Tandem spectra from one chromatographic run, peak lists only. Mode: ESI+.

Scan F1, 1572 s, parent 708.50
620.437,100;690.270,90;691.278,87;681.234,77;543.028,60;628.648,55;671.984,52;580.541,49;661.888,44;629.420,41;565.373,40;508.462,39;552.590,35;649.324,33

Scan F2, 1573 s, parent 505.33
487.137,100;461.171,76;488.033,53;447.359,43;389.342,33;477.346,33;462.281,27;459.085,24;446.219,23;385.149,22;445.041,22;469.387,18;379.131,18;433.370,17

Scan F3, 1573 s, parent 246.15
228.037,100;229.120,21;204.209,21;218.182,19;231.042,17;187.009,15;215.068,13;201.038,12;200.073,12;186.141,12;216.050,11;174.913,10;189.046,10;188.209,8

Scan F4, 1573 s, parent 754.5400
695.321,100;571.566,21;736.921,14;708.347,13;559.056,13;736.383,12;395.111,12;594.524,11;531.375,10;626.009,10;719.230,9;735.854,9;607.646,8;680.334,7

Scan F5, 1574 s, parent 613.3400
595.189,100;596.169,50;585.194,49;553.271,38;571.344,30;570.345,29;569.359,28;509.443,21;594.465,21;528.432,21;493.349,17;327.774,16;419.383,15;351.018,15

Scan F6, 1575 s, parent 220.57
203.101,100;202.033,86;204.063,36;178.101,29;179.089,20;192.100,19;177.112,18;191.043,18;150.014,15;174.064,14;175.986,14;193.227,12;175.087,12;138.010,11

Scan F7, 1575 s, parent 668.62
651.250,100;650.369,61;624.468,48;422.321,39;370.910,33;397.354,32;550.262,24;587.463,23;337.233,22;504.220,21;584.314,20;386.038,19;566.847,18;631.534,17

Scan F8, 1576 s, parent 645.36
645.362,100;627.330,27;517.357,10;609.196,8;333.163,7;599.253,6;626.696,6;523.408,5;553.148,5;504.112,5;584.286,4;494.884,4;628.220,4;587.380,4

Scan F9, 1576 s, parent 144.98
126.967,100;86.019,53;84.978,51;99.081,47;100.121,18;98.070,11;69.998,10;81.109,9;115.115,7;116.959,6;103.133,4;109.083,3;88.083,3;52.917,3

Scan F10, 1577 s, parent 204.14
186.037,100;125.906,76;167.948,52;163.108,11;189.114,11;148.062,10;176.074,9;160.186,8;161.967,8;175.001,8;138.011,7;144.135,5;158.155,5;174.126,5

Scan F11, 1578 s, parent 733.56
715.451,100;605.361,66;697.149,51;716.338,42;445.196,39;374.183,38;664.864,31;653.199,27;398.301,27;687.526,26;561.485,25;399.388,25;487.320,22;413.145,22

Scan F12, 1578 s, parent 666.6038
648.377,100;603.960,61;649.247,50;630.143,49;631.517,44;621.792,42;623.430,41;566.398,41;437.214,35;658.285,35;566.995,34;622.461,34;518.490,32;628.276,32

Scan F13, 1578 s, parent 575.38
557.148,100;306.226,23;507.232,22;532.409,18;398.431,17;501.425,17;531.572,17;517.255,17;429.206,13;325.197,12;543.819,12;529.180,12;540.137,12;558.504,11

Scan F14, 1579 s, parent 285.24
267.029,100;235.105,40;268.144,25;253.052,19;257.166,19;217.138,12;226.117,10;242.988,9;241.974,9;271.224,8;258.098,7;225.171,7;249.223,5;240.230,5

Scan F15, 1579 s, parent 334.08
316.134,100;315.186,40;288.215,30;306.218,25;272.068,20;317.164,20;262.208,10;305.215,10;275.150,10;287.120,9

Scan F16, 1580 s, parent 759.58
741.271,100;699.321,65;461.163,48;723.123,46;414.279,44;673.209,44;679.358,44;631.410,40;493.283,31;687.905,29;415.194,25;392.090,25;509.365,21;459.802,21

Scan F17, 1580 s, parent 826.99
652.667,100;786.696,95;508.360,69;698.566,59;807.931,58;782.260,55;379.315,44;771.002,41;791.154,39;569.285,39;660.048,39;725.018,39;573.345,34;681.350,34

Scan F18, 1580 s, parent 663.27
645.360,100;535.428,87;619.131,66;343.069,59;644.341,40;463.302,39;551.160,37;607.531,34;603.412,34;549.222,19;646.268,19;620.414,19;602.533,17;361.240,15

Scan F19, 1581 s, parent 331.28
313.152,100;314.157,19;303.375,10;294.951,9;271.012,8;287.096,8;288.136,7;286.097,7;289.157,7;299.165,5;272.152,4;284.959,3;251.202,3;304.216,3

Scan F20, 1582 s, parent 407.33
389.138,100;390.210,27;361.920,12;379.268,12;362.808,9;364.067,9;371.208,9;380.268,9;361.163,7;318.099,7;231.112,6;375.100,6;346.932,6;305.140,6

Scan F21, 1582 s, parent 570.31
553.292,100;527.396,67;552.375,51;526.090,44;533.956,41;525.079,35;543.393,28;509.238,27;524.364,25;311.298,23;529.407,22;507.958,21;309.194,20;384.069,20

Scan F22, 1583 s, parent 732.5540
652.247,100;714.314,95;688.274,60;712.729,48;315.217,43;367.104,38;487.222,38;341.210,36;696.256,36;368.759,33;529.335,33;479.425,32;510.129,30;657.667,28

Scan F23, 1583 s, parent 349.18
331.092,100;321.258,29;332.226,26;305.225,14;303.167,13;304.078,11;290.228,11;322.343,10;291.038,9;306.083,9;289.064,9;320.323,9;287.152,8;313.157,8

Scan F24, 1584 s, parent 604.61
545.411,100;586.200,95;587.487,59;561.214,54;586.834,50;518.257,46;585.444,45;464.045,45;559.313,37;458.364,37;477.105,35;544.286,33;562.282,32;560.303,30

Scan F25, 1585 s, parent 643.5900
625.279,100;599.347,78;626.101,65;585.055,52;600.212,46;607.275,38;597.354,32;516.118,29;515.334,22;369.328,19;582.294,18;543.483,18;605.243,17;399.209,17

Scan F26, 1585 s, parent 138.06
121.002,100;96.034,99;110.103,84;96.881,62;94.911,38;120.056,37;69.977,23;91.948,12;106.134,9;108.083,4

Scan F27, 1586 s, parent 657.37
639.262,100;621.049,36;585.129,21;529.498,21;611.742,20;553.127,19;629.445,16;613.243,15;620.400,14;534.757,14;557.275,13;322.325,12;559.510,12;614.388,10

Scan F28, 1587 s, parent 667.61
623.171,100;649.581,98;649.074,81;650.335,76;539.370,65;595.419,58;491.465,53;489.210,46;581.463,43;624.068,42;496.204,41;540.250,40;639.218,39;622.008,38

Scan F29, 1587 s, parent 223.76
205.040,100;206.005,89;162.997,54;163.928,41;164.952,40;182.845,36;179.115,33;178.158,33;195.040,32;207.002,24;181.129,23;176.981,22;150.169,19;195.996,18

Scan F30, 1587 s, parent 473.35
455.152,100;431.196,96;413.394,84;437.252,22;456.161,22;440.801,16;429.352,15;430.297,13;415.206,11;445.150,8;428.244,7;427.265,7;345.136,6;373.271,6

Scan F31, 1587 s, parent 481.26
463.200,100;462.304,59;464.189,41;435.083,23;421.168,22;437.239,21;420.174,18;445.328,16;419.226,15;438.388,14;453.444,12;452.395,12;392.071,12;436.357,11

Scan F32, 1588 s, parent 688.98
671.343,100;670.199,81;560.364,59;670.835,43;645.034,37;653.569,34;652.559,33;607.284,29;641.547,28;486.400,27;602.052,24;600.321,24;680.087,23;503.662,22

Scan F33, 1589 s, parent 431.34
413.172,100;414.183,24;372.168,14;387.173,13;396.124,9;373.296,7;386.183,6;367.209,6;371.294,5;395.168,5;369.233,5;390.375,5;389.123,4;399.056,4

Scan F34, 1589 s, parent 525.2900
507.253,100;481.277,32;489.212,29;508.323,27;464.349,22;480.368,11;463.232,11;465.417,11;445.206,10;466.216,10;457.374,9;397.100,9;460.237,9;506.306,9

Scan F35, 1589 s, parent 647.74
629.314,100;630.273,71;603.372,45;619.452,35;618.838,31;601.944,25;519.628,23;611.917,22;487.027,20;337.162,19;550.319,18;620.696,17;520.348,17;605.338,17

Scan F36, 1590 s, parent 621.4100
603.132,100;493.420,21;585.231,21;594.264,21;577.363,20;563.403,18;604.337,16;561.464,13;578.175,11;575.461,11;372.970,10;438.266,10;572.976,10;545.748,9

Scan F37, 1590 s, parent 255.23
237.060,100;219.160,18;209.138,18;238.129,14;213.135,12;227.028,11;195.159,10;171.021,7;211.198,7;210.101,6;195.961,6;185.148,6;228.008,6;212.099,6

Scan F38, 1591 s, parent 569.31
551.159,100;525.172,39;550.249,34;552.225,34;467.043,31;524.412,22;471.074,19;526.885,18;522.936,16;280.217,16;533.286,14;508.227,12;534.280,12;386.260,12

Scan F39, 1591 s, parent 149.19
107.903,100;120.875,79;80.941,32;109.982,27;107.005,24;131.978,22;133.924,21;104.923,17;92.857,14;130.986,13;91.056,8;132.893,7;121.944,7;79.037,5

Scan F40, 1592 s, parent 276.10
258.082,100;230.262,29;259.136,23;248.093,17;234.087,15;231.957,13;230.960,11;218.240,10;216.102,10;216.990,10;214.145,9;257.193,9;204.128,9;240.292,7

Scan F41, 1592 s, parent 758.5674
740.211,100;741.099,53;714.015,38;712.961,38;587.297,30;660.449,29;421.402,26;714.650,24;456.139,23;315.215,21;402.336,18;486.509,18;565.067,18;698.514,16

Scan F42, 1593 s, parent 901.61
541.466,100;726.916,66;858.333,64;883.295,59;773.097,51;695.617,49;416.089,43;820.832,42;410.163,41;703.116,37;406.214,35;710.696,34;700.312,34;865.174,33

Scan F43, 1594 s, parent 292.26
219.164,100;274.099,61;275.197,40;246.977,17;233.052,15;232.146,13;246.158,13;264.102,12;265.114,10;256.122,6;148.017,5;262.231,5;249.049,5;250.293,5

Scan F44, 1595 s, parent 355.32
314.137,100;313.129,82;337.032,81;338.206,45;332.065,43;330.976,24;328.193,21;327.235,16;296.266,13;311.077,12;310.169,9;312.071,9;319.109,9;267.226,9

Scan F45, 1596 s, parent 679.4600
635.182,100;661.116,97;621.362,93;651.138,81;643.932,65;489.542,57;617.427,54;551.348,48;672.883,40;661.738,38;517.236,36;634.251,36;564.198,36;345.425,34

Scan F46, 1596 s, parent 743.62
725.330,100;707.324,72;582.432,40;696.967,34;555.366,30;726.159,27;641.936,25;640.338,23;403.048,21;346.359,20;569.067,20;700.175,20;415.151,19;370.997,19

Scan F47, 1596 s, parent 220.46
203.168,100;202.132,97;204.147,46;192.153,32;176.077,26;178.102,24;162.036,19;193.060,18;177.003,16;179.141,16;163.987,15;205.215,13;174.969,10;146.916,10

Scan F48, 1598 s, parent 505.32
487.225,100;488.253,30;469.139,24;459.035,16;343.181,16;445.164,16;461.293,16;345.177,14;463.234,14;318.211,14;443.203,13;489.315,12;491.166,12;377.139,12

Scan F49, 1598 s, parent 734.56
716.319,100;717.167,62;560.133,34;688.984,29;698.337,27;715.786,26;597.454,25;318.364,24;699.444,23;466.144,19;339.307,18;497.148,17;410.219,17;690.403,17

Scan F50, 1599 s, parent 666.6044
648.195,100;649.283,63;609.611,33;521.260,28;577.171,26;629.697,25;649.918,25;623.265,24;595.393,23;621.189,23;616.474,21;339.186,20;539.371,19;621.877,19

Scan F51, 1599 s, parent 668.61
655.234,100;650.090,85;611.265,79;581.492,74;651.178,67;598.612,55;482.038,54;420.983,53;467.242,47;624.319,47;641.081,41;632.245,35;538.386,35;452.106,33

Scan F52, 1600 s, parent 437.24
419.120,100;392.267,45;420.214,38;391.310,26;394.074,23;393.276,22;378.152,19;401.274,19;396.259,18;408.180,18;409.258,17;377.274,15;379.288,13;311.282,13

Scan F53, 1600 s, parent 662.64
619.197,100;626.363,85;644.400,84;645.414,74;603.460,52;539.307,49;643.750,47;535.166,45;463.495,42;630.268,41;618.379,39;294.874,37;475.065,36;518.784,32

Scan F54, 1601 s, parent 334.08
316.117,100;315.204,54;288.093,22;306.027,20;317.113,16;273.084,13;289.211,13;287.052,13;272.123,12;290.083,11;291.280,10;292.047,10

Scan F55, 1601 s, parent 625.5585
373.199,100;607.404,52;551.519,39;608.479,34;589.270,31;581.404,30;369.143,26;569.174,19;563.463,17;367.059,16;597.213,15;606.823,15;493.495,14;582.424,14

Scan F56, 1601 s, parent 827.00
699.185,100;807.940,91;809.248,90;405.149,78;808.485,76;791.116,69;676.784,63;717.836,62;428.397,58;707.305,57;765.376,56;421.126,52;664.254,50;783.145,48

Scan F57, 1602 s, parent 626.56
609.166,100;373.273,59;583.200,58;374.252,56;582.359,54;608.386,47;569.399,46;564.215,42;499.493,34;607.809,30;591.125,30;597.314,26;369.272,23;523.566,21

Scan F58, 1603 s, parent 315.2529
241.033,100;185.015,21;258.999,12;297.118,5

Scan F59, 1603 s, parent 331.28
313.208,100;295.252,8;314.080,7;284.994,7;303.161,7;287.071,6;272.165,4;286.102,3;288.234,3;299.243,3;304.102,2;289.072,2;257.963,2;275.090,2

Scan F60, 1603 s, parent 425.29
407.091,100;408.179,36;397.187,23;381.144,23;363.224,16;389.066,15;408.816,14;380.236,13;366.140,12;383.206,12;341.083,10;382.095,10;367.127,9;364.346,9

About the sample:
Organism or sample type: Spheciospongia vesparium
Acquired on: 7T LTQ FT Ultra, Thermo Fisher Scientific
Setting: near-shore hard bottom reef
Method: reverse phase LC, positive ESI, FT-ICR
Material: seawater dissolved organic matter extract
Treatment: exhalent seawater
Project: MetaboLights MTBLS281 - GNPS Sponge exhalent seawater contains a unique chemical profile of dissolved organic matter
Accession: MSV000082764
